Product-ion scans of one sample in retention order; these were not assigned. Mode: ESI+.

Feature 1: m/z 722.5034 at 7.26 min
133.086|6.9, 184.074|100.0, 185.075|5.7, 247.204|13.4, 291.233|16.7, 292.235|8.7
335.257|5.4, 361.272|14.1, 542.479|8.7, 720.594|8.1

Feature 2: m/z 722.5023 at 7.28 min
133.089|10.7, 165.088|5.9, 184.074|100.0, 185.078|12.5, 247.209|8.1, 291.236|8.0
361.274|7.1, 380.240|7.2, 719.479|6.0, 720.596|5.6

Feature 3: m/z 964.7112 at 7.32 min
175.133|6.1, 233.174|6.4, 341.304|26.3, 342.309|6.8, 464.315|16.2, 465.309|6.7
482.323|100.0, 483.327|28.6, 484.330|4.9, 964.705|5.2

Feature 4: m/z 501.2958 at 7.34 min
120.962|2.5, 327.290|2.8, 341.307|10.0, 361.271|2.9, 381.292|2.1, 443.255|13.9
461.263|100.0, 462.268|12.1, 477.224|4.6, 495.241|2.5

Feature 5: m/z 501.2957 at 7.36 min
195.003|4.6, 341.302|8.0, 342.306|3.7, 382.304|3.3, 443.249|12.6, 461.262|100.0
461.418|3.0, 462.263|7.4, 477.232|3.5, 495.230|3.4

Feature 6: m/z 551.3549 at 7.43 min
104.104|7.8, 184.073|100.0, 252.132|8.8, 270.167|8.1, 274.157|9.3, 331.225|7.6
343.312|12.3, 344.305|7.6, 501.243|8.4, 551.354|81.9

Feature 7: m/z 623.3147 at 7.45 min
283.018|100.0, 341.306|78.9, 342.308|26.2, 343.311|22.6, 373.927|25.9, 443.252|32.6
461.266|27.2, 475.983|22.6, 540.001|54.5, 620.452|28.1

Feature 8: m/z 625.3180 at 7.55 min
184.073|20.3, 191.107|26.6, 251.129|13.7, 265.001|11.4, 283.015|26.5, 341.304|17.0
540.004|13.7, 622.027|100.0, 623.033|25.1, 623.316|26.0

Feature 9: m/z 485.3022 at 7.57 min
176.990|16.7, 294.314|4.7, 308.933|4.7, 312.321|6.6, 341.306|10.9, 364.974|5.3
427.253|8.4, 445.266|100.0, 461.241|7.2, 479.242|7.2

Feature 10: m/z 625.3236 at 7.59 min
184.074|18.3, 251.130|34.2, 265.010|21.6, 283.015|27.1, 341.310|16.6, 478.336|27.4
540.006|16.2, 622.032|100.0, 623.045|26.2, 625.323|17.8

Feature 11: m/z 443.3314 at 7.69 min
121.063|7.2, 153.049|9.0, 165.088|100.0, 166.093|8.6, 181.116|31.8, 244.095|7.9
273.862|7.5, 297.206|10.5, 441.403|7.2, 443.333|40.1

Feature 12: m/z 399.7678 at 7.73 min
125.001|35.9, 144.100|37.1, 256.014|57.7, 336.111|32.2, 336.175|36.5, 337.204|76.4
338.207|37.1, 339.220|100.0, 356.223|32.8, 357.226|56.8

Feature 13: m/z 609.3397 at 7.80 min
123.044|4.6, 151.036|6.0, 184.070|5.7, 273.065|5.3, 347.928|5.2, 393.219|5.0
491.277|5.8, 539.287|4.8, 555.258|4.9, 609.336|100.0

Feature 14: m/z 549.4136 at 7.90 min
117.090|100.0, 175.133|90.2, 233.171|75.4, 234.188|43.2, 252.159|36.5, 349.249|46.7
365.218|36.8, 447.290|42.0, 488.306|69.5, 545.382|43.5

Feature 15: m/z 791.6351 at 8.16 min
184.073|100.0, 185.074|6.7, 186.080|2.7, 601.521|1.4, 603.514|1.5, 653.536|1.6
787.604|11.8, 788.616|35.3, 789.616|27.6, 791.632|20.0

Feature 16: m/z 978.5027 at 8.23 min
231.096|10.0, 328.139|11.4, 366.141|10.1, 422.332|10.1, 429.222|9.5, 614.616|12.5
631.617|10.7, 632.628|12.9, 660.415|9.7, 978.497|100.0

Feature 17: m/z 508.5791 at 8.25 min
120.080|7.5, 126.055|13.3, 211.949|7.5, 212.011|8.0, 264.268|12.8, 284.331|11.9
346.159|7.5, 353.116|10.4, 381.264|8.9, 508.580|100.0

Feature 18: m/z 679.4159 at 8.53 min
184.073|25.8, 331.209|3.7, 339.228|6.2, 342.300|4.5, 478.331|11.7, 479.332|4.1
495.392|4.6, 607.383|4.0, 621.373|3.9, 679.418|100.0

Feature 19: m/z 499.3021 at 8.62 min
131.083|6.5, 165.087|7.7, 181.127|17.4, 197.085|7.8, 206.078|6.4, 212.991|6.7
213.017|7.8, 236.130|20.4, 249.112|7.4, 499.305|100.0

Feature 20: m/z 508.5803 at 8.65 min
84.086|5.6, 98.059|4.9, 107.051|5.1, 152.076|4.5, 182.082|5.2, 193.040|5.8
197.082|14.0, 200.110|4.5, 505.345|8.4, 508.580|100.0

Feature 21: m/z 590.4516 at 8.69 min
104.106|71.5, 104.134|8.8, 124.999|18.9, 184.073|100.0, 185.075|11.0, 240.102|18.3
362.156|11.0, 588.435|15.9, 588.555|10.3, 590.460|56.4

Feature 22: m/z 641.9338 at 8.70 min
117.089|25.1, 140.066|24.6, 175.137|46.1, 291.222|24.8, 389.250|39.2, 391.298|25.3
447.285|100.0, 505.324|38.4, 563.375|41.0, 641.933|75.7

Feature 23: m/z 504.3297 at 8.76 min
163.111|16.4, 190.121|12.1, 236.126|22.1, 254.138|33.9, 332.192|15.4, 388.249|7.9
392.203|31.4, 444.317|27.9, 445.302|9.7, 504.329|100.0

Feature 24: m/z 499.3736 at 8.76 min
162.130|13.7, 163.111|20.8, 180.141|12.4, 190.124|28.9, 208.135|25.1, 234.110|9.3
236.129|100.0, 252.121|11.3, 254.140|35.5, 255.141|10.4

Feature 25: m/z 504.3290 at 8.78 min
163.114|9.5, 190.121|15.0, 236.123|13.4, 254.134|32.3, 305.185|9.3, 332.185|15.3
392.209|22.7, 444.307|66.3, 445.316|19.8, 504.330|100.0

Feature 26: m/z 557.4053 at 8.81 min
101.059|4.9, 169.100|4.2, 227.027|4.4, 291.152|4.6, 301.123|4.6, 499.358|4.2
520.292|4.7, 527.352|5.5, 539.392|17.7, 557.404|100.0

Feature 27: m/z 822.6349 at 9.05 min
146.980|15.9, 184.073|100.0, 759.531|6.6, 761.544|11.9, 762.552|6.9, 763.559|10.6
764.558|6.8, 819.606|8.7, 820.613|23.8, 822.633|18.7

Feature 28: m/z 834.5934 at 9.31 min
184.073|100.0, 185.078|12.3, 649.506|15.5, 651.523|12.8, 773.502|21.6, 774.520|15.5
774.571|17.5, 831.577|12.4, 832.580|34.4, 834.590|13.2

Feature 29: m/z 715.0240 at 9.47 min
184.073|100.0, 185.076|4.5, 297.134|3.4, 314.277|4.5, 337.276|4.1, 352.173|4.8
575.502|37.3, 576.504|9.0, 577.512|3.3, 654.461|4.2

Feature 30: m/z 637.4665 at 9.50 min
133.083|44.1, 177.105|31.0, 211.097|80.1, 212.097|34.1, 220.078|28.3, 265.168|34.1
271.111|100.0, 310.170|33.2, 379.218|30.2, 634.447|28.6

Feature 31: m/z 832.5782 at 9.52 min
184.073|100.0, 185.080|6.8, 649.512|10.3, 650.523|7.8, 650.571|6.8, 651.544|7.5
773.504|11.5, 774.592|6.6, 775.578|12.4, 832.579|19.1

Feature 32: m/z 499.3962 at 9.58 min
95.129|6.1, 104.106|4.7, 149.130|7.7, 153.162|7.3, 184.076|10.2, 252.160|8.5
405.156|5.4, 465.156|5.1, 499.397|100.0

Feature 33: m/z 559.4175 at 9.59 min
177.087|100.0, 178.091|7.9, 193.119|60.1, 209.152|9.5, 265.174|8.7, 309.198|10.7
311.216|13.8, 337.234|13.8, 413.285|11.5, 470.341|9.9

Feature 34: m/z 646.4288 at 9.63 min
225.115|6.1, 234.149|13.0, 280.150|11.2, 286.136|5.9, 474.278|7.8, 534.302|9.2
535.321|6.5, 586.401|15.5, 644.409|6.0, 646.428|100.0

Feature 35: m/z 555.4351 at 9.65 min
181.122|34.2, 182.127|9.2, 207.096|6.3, 208.133|15.9, 236.127|100.0, 237.134|21.8
252.126|6.5, 254.135|15.4, 385.051|7.7, 446.255|6.6

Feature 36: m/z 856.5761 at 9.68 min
184.073|50.8, 185.071|5.3, 363.673|4.0, 790.539|3.4, 797.513|6.7, 852.699|3.7
853.594|3.8, 853.690|8.1, 854.677|4.9, 856.571|100.0

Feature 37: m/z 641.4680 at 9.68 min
216.140|15.3, 234.151|15.6, 244.133|19.0, 262.145|30.2, 278.140|19.1, 280.154|91.0
281.147|22.9, 298.165|100.0, 410.291|15.7, 477.314|28.2

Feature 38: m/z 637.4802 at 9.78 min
251.137|35.3, 311.157|55.0, 335.199|32.6, 353.205|30.6, 363.264|100.0, 381.275|35.7
423.286|50.0, 441.292|32.1, 465.332|41.6, 553.423|31.5

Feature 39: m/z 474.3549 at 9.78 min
123.117|6.8, 155.068|13.7, 184.110|7.3, 197.080|12.0, 305.133|36.9, 306.134|12.3
361.191|23.2, 362.228|22.7, 363.231|10.5, 474.353|100.0

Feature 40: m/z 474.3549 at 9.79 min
249.065|51.3, 250.068|8.6, 305.129|81.0, 306.131|15.2, 361.192|100.0, 362.196|30.3
362.228|26.0, 417.255|7.2, 418.264|6.1, 474.356|87.7

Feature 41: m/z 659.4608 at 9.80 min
149.141|12.5, 223.139|28.5, 353.209|31.8, 381.273|17.6, 487.308|23.7, 548.349|11.3
599.435|50.6, 600.441|26.6, 657.422|14.0, 659.459|100.0

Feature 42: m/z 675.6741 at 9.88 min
111.082|14.9, 128.106|18.8, 177.122|14.2, 177.161|24.3, 184.071|38.3, 311.256|18.4
321.317|15.1, 338.339|100.0, 339.348|36.6, 379.278|13.7

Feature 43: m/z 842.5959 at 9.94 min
146.979|13.8, 184.072|100.0, 309.131|7.1, 657.496|12.3, 659.540|8.7, 663.566|7.2
783.527|38.1, 784.520|10.8, 785.547|17.3, 842.592|32.1

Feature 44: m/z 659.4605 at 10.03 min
313.182|8.5, 335.194|10.5, 353.208|7.5, 358.247|7.4, 465.328|8.8, 487.318|7.1
575.420|7.3, 599.441|32.0, 600.434|8.3, 659.457|100.0

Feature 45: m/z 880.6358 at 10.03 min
184.076|19.5, 185.070|10.1, 282.276|15.1, 300.292|17.5, 318.310|8.9, 521.506|13.6
538.522|75.4, 539.522|33.0, 556.534|100.0, 557.536|52.7

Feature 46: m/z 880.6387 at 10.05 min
184.071|12.3, 256.267|10.2, 300.285|8.6, 318.299|6.3, 521.523|6.6, 538.515|50.0
539.518|19.2, 540.524|5.7, 556.528|100.0, 557.531|55.0

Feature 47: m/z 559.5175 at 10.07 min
152.075|2.1, 154.096|1.9, 161.133|2.1, 187.150|2.4, 198.039|2.0, 209.170|2.4
306.251|1.9, 355.154|2.4, 557.437|44.0, 559.516|100.0

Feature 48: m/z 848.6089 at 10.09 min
184.073|100.0, 185.078|14.6, 250.253|47.4, 264.270|17.1, 488.478|12.9, 506.492|82.9
507.495|18.8, 830.601|28.8, 831.596|19.1, 846.637|18.1

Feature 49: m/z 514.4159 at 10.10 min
152.074|9.5, 256.263|30.8, 256.294|8.7, 256.322|9.7, 257.266|23.9, 283.257|32.0
284.275|9.5, 511.608|11.8, 512.508|16.7, 514.413|100.0

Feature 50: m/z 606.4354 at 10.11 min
258.153|7.4, 262.141|7.3, 276.158|53.5, 304.153|33.9, 322.165|100.0, 323.167|37.0
434.287|37.6, 435.295|7.4, 546.411|8.7, 606.435|7.3

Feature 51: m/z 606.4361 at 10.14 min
258.148|10.4, 276.161|30.7, 304.154|19.9, 305.158|8.6, 322.165|100.0, 323.167|18.5
388.285|7.1, 434.285|20.5, 435.290|8.7, 606.439|15.4

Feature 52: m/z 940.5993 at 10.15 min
184.076|3.9, 415.179|3.6, 471.241|3.6, 472.238|6.6, 473.253|6.3, 620.310|4.0
638.311|3.5, 639.299|4.1, 677.360|3.4, 940.600|100.0

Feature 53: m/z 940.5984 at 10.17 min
133.095|9.5, 387.197|9.7, 404.206|38.0, 405.201|8.7, 464.240|14.6, 465.255|12.3
593.395|15.3, 637.406|9.2, 693.424|10.8, 940.601|100.0

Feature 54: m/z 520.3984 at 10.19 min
149.095|10.0, 191.105|11.2, 192.106|8.6, 209.117|10.1, 232.133|14.9, 250.144|100.0
278.134|17.6, 296.149|21.8, 408.268|12.2, 520.403|56.0

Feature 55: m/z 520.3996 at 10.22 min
149.094|20.8, 191.106|20.6, 209.121|8.9, 232.135|16.2, 250.143|100.0, 251.145|10.0
278.142|22.5, 279.143|10.3, 408.268|20.4, 520.405|28.4

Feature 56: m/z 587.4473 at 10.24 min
177.088|100.0, 193.119|42.0, 194.121|11.5, 211.060|24.2, 213.078|16.1, 267.122|12.6
281.177|11.3, 309.207|24.2, 337.234|13.9, 441.325|15.4

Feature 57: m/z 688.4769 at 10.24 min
184.072|90.6, 205.109|7.6, 290.136|8.8, 308.152|10.4, 309.153|7.6, 322.103|6.6
576.356|13.6, 628.469|8.6, 686.464|27.2, 688.478|100.0

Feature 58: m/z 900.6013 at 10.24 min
146.983|9.2, 184.074|28.4, 199.083|7.5, 307.108|8.3, 324.997|8.9, 357.293|7.0
520.243|6.1, 581.379|7.0, 660.324|6.2, 900.599|100.0

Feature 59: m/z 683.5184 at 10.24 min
234.150|18.0, 262.146|29.8, 271.119|10.6, 288.117|21.7, 290.150|20.2, 306.133|17.5
308.149|100.0, 309.155|24.3, 331.153|15.4, 364.214|24.1

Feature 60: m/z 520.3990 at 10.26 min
149.097|6.1, 190.121|8.3, 191.106|17.4, 232.131|14.2, 250.143|100.0, 251.146|6.0
278.137|13.9, 296.149|11.2, 408.275|18.7, 520.401|18.2

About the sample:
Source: Homo sapiens
MS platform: maXis
Study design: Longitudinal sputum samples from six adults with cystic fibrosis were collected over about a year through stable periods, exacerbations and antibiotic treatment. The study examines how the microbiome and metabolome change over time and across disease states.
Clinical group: cystic fibrosis
Method: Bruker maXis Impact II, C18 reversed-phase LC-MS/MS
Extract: ethyl acetate and methanol
Material: sputum
Project: Longitudinal CF Sputum Samples
Accession: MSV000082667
